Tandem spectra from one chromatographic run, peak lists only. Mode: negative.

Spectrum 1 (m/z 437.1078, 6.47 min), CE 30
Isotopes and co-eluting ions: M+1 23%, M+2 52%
strong (>30%): 269.034 69.237 132.983 85.460 320.454 59.780

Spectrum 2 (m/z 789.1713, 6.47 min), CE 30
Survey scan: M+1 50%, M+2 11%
strong (>30%): 281.249 116.929 255.231 283.264 282.252 538.292
medium (5-30%): 431.191 214.268 155.955 492.123 160.011 199.969 363.017 449.835

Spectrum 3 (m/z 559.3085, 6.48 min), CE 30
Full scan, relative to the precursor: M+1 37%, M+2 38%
strong (>30%): 391.236 157.870 207.113 475.460 553.126

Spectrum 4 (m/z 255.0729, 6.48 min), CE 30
strong (>30%): 60.708 73.261 111.297 73.470 59.864

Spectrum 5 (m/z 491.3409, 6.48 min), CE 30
strong (>30%): 433.264
medium (5-30%): 434.265

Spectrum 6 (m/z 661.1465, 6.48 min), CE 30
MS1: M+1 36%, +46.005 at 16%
strong (>30%): 587.432 511.168 175.040 569.424
medium (5-30%): 529.174 255.234 241.220 231.163 440.320 522.709 495.105 75.099

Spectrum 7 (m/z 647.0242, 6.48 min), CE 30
strong (>30%): 388.967 255.233 346.921 461.010
medium (5-30%): 469.215 152.996 628.525 503.059 583.298 193.051 241.219 84.927 227.202 103.001

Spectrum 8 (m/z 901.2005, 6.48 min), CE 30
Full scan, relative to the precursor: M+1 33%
strong (>30%): 575.108 595.115 555.102 615.120 535.095 515.088 675.139 635.128 495.081 695.145 655.134 475.076
medium (5-30%): 455.065 435.063

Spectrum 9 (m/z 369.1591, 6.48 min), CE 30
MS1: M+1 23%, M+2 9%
strong (>30%): 323.333 168.990
medium (5-30%): 63.022

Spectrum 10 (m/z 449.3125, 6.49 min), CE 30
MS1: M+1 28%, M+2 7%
strong (>30%): 271.034
medium (5-30%): 269.035 147.811 122.051 270.034

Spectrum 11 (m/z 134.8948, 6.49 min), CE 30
strong (>30%): 134.895
weak (<5%): 134.868 134.922 134.939 134.916

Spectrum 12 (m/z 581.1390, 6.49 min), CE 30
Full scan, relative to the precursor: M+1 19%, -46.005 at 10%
strong (>30%): 116.929 282.125 195.859 66.917

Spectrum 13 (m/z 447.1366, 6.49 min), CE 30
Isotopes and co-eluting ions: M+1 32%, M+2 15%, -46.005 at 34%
strong (>30%): 269.034
medium (5-30%): 362.154 430.223 431.219

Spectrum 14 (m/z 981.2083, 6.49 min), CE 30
strong (>30%): 547.274 406.401 118.062 283.929 141.861 192.973

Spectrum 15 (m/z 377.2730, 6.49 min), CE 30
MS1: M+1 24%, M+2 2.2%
strong (>30%): 233.888 50.016 207.553

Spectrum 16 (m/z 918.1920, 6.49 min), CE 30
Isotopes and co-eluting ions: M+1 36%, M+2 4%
strong (>30%): 116.929
medium (5-30%): 635.799 214.782

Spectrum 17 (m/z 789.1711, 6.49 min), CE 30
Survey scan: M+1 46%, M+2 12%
strong (>30%): 281.249 255.233 116.929 152.996 283.260
medium (5-30%): 427.327 284.269 431.193

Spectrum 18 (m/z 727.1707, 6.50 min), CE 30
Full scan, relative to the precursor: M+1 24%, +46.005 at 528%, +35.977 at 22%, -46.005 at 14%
strong (>30%): 281.249 279.233 680.622
medium (5-30%): 311.297 282.254 681.624 383.349 521.116 152.997 426.391 78.959 441.088 140.847

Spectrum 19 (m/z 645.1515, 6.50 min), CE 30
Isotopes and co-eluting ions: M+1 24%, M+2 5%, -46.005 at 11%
strong (>30%): 627.522 512.171 399.082 513.168
medium (5-30%): 419.088 511.170 255.233 479.108 459.103 339.064 379.077 439.098 359.070 116.929

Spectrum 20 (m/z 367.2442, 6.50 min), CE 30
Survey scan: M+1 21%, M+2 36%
strong (>30%): 302.656 112.442 95.658 60.791 190.622 110.549 77.928

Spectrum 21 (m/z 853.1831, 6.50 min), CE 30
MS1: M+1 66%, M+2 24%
strong (>30%): 303.233 283.264
medium (5-30%): 547.093 567.104 627.123 103.041 144.934 361.098

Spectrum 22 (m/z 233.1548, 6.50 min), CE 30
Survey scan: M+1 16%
strong (>30%): 233.155
weak (<5%): 214.913

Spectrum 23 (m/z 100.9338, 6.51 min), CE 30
strong (>30%): 100.934
weak (<5%): 73.030 59.014

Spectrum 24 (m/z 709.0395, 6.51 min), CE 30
strong (>30%): 424.354 663.511 388.969 463.096 523.115 406.344 443.088 583.297 423.083 483.103
medium (5-30%): 541.251 390.967 403.078 655.339

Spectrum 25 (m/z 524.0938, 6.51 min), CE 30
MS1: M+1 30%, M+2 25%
strong (>30%): 391.235
medium (5-30%): 61.988 392.236

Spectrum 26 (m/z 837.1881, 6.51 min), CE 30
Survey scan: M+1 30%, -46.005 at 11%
strong (>30%): 551.108 531.101 571.115 511.094 491.088 631.135 471.081 611.131 591.120 451.075
medium (5-30%): 651.144 431.069 786.659 283.263

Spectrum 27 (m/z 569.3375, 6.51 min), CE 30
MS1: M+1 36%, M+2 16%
strong (>30%): 391.235
medium (5-30%): 392.237
weak (<5%): 523.329

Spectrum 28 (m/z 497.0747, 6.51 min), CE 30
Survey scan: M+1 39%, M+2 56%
strong (>30%): 461.098
medium (5-30%): 96.939 145.381

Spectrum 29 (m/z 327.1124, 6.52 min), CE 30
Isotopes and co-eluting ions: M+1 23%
strong (>30%): 59.014
medium (5-30%): 281.284 60.686 138.211 92.605 115.167 67.210 259.587 58.293

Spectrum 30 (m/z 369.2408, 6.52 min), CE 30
strong (>30%): 323.332 168.990
medium (5-30%): 167.030

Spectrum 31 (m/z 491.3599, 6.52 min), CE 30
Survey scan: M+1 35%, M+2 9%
strong (>30%): 433.264
medium (5-30%): 434.266

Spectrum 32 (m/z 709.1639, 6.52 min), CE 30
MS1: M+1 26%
strong (>30%): 424.356 663.509 388.968 423.082 541.257 523.115 443.089 463.097 583.298
medium (5-30%): 483.099 403.080 274.881 425.271 279.908

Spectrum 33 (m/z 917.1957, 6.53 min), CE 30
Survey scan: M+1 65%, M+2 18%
strong (>30%): 116.929 591.102 611.111 571.097
medium (5-30%): 631.114 651.122 632.124 671.127 592.109 691.134 692.135 572.102 551.089 612.114

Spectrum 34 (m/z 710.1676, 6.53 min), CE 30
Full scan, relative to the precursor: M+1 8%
strong (>30%): 424.356 663.513 406.343 583.295 541.253 463.100
medium (5-30%): 274.882 390.960 388.967 343.054 130.088 89.124 383.068

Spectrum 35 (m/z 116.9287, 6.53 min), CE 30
strong (>30%): 116.929
weak (<5%): 99.926

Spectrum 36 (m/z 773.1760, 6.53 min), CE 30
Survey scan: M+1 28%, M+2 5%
strong (>30%): 281.249
medium (5-30%): 283.266 487.097 116.929 507.099 567.118 467.092 282.253 447.082 427.075 196.896 587.129 527.110 641.000

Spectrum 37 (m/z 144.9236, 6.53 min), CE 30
strong (>30%): 100.934
weak (<5%): 60.662

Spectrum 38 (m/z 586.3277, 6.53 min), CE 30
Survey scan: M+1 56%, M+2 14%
strong (>30%): 61.989 419.052
medium (5-30%): 461.099 541.256

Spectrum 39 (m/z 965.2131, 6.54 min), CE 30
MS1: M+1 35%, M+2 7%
strong (>30%): 599.108 639.121 619.114 579.101 659.126 559.095 679.132 539.088 699.139 719.147 739.153 519.081 499.074
medium (5-30%): 479.068

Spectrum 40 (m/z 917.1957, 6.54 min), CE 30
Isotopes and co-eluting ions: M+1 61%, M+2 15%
strong (>30%): 116.929 631.116 671.122 591.103 611.106
medium (5-30%): 572.096 571.097 652.131 592.103 711.148 651.119 410.766 505.071 485.059

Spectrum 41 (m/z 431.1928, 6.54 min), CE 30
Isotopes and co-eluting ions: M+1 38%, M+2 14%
strong (>30%): 431.194
medium (5-30%): 178.912 413.184 162.917 177.903
weak (<5%): 107.073 59.981

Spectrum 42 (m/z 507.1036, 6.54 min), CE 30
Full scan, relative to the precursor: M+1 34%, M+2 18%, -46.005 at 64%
strong (>30%): 461.099
medium (5-30%): 462.100 217.240 167.091

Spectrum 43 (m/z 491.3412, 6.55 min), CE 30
strong (>30%): 433.264
medium (5-30%): 434.266

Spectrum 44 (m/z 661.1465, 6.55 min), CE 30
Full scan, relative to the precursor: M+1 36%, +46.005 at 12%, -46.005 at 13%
strong (>30%): 587.431 511.169 175.040 569.424
medium (5-30%): 529.174 241.219 402.854 359.096 264.124

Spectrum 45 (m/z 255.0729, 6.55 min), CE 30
strong (>30%): 59.940 85.042

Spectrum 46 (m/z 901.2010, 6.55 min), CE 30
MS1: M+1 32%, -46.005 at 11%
strong (>30%): 595.115 575.109 555.102 615.121 535.096 635.127 675.141 655.134 515.091 495.082 695.145 475.078
medium (5-30%): 455.069 116.929

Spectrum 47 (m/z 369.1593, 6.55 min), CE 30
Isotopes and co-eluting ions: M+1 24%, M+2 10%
strong (>30%): 323.333 168.989 125.383 66.711 56.234 115.345 70.217 55.551

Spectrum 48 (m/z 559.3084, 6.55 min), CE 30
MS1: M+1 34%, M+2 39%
strong (>30%): 391.237 92.636 200.777

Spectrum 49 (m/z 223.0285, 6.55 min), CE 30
strong (>30%): 223.029
weak (<5%): 114.925

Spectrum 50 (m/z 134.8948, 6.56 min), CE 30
strong (>30%): 134.895
weak (<5%): 134.868 134.922 134.916 134.939

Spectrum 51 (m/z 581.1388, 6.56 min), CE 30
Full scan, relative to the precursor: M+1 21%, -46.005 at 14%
strong (>30%): 535.139 355.080 84.992 197.048

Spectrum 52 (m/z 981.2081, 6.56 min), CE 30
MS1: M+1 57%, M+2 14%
strong (>30%): 656.119 635.105 636.113 716.131 616.109 696.146 675.121 736.142 676.132 469.050 103.040 735.143 715.145 655.111

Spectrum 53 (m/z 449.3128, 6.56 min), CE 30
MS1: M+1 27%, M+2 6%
strong (>30%): 271.034 393.196 269.034 412.983 113.010 414.196 325.726

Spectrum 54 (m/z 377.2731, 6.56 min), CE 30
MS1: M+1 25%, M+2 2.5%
strong (>30%): 293.470 51.614 70.196 113.838

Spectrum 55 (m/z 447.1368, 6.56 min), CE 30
strong (>30%): 269.034 393.197
medium (5-30%): 430.220 269.071 63.901
weak (<5%): 130.087

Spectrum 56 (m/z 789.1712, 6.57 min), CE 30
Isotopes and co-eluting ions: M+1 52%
strong (>30%): 283.264 116.929 281.251 152.996 255.234
medium (5-30%): 563.104 279.236 103.041 162.199 419.258

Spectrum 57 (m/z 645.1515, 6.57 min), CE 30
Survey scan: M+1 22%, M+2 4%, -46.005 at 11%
strong (>30%): 627.522 512.170 513.171 199.171 399.082
medium (5-30%): 255.234 419.090 479.110 511.167 359.068 379.076 587.148 459.103 439.094

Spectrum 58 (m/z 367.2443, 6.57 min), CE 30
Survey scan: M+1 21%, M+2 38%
strong (>30%): 108.227 226.420 67.458

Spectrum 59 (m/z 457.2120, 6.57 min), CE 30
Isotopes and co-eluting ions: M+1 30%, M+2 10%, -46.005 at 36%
strong (>30%): 393.189 392.237 410.250 411.245
medium (5-30%): 394.198 364.810 262.971

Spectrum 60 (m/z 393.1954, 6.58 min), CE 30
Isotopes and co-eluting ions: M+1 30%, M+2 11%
strong (>30%): 393.196
weak (<5%): 375.185 335.118 347.012

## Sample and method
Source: Chryseobacterium timonianum
Mass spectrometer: Thermo Orbitrap Exploris 120
Sample: strain: isolate G5; treatment: psychrophilic isolate inoculated, 6.5 C for 10 days; group: psychrophile; method: negative ion mode; material: sterilized milk culture; chromatography: Reversed phase; ACQUITY UPLC HSS T3 (150 x 2.1mm,1.8um)
Study: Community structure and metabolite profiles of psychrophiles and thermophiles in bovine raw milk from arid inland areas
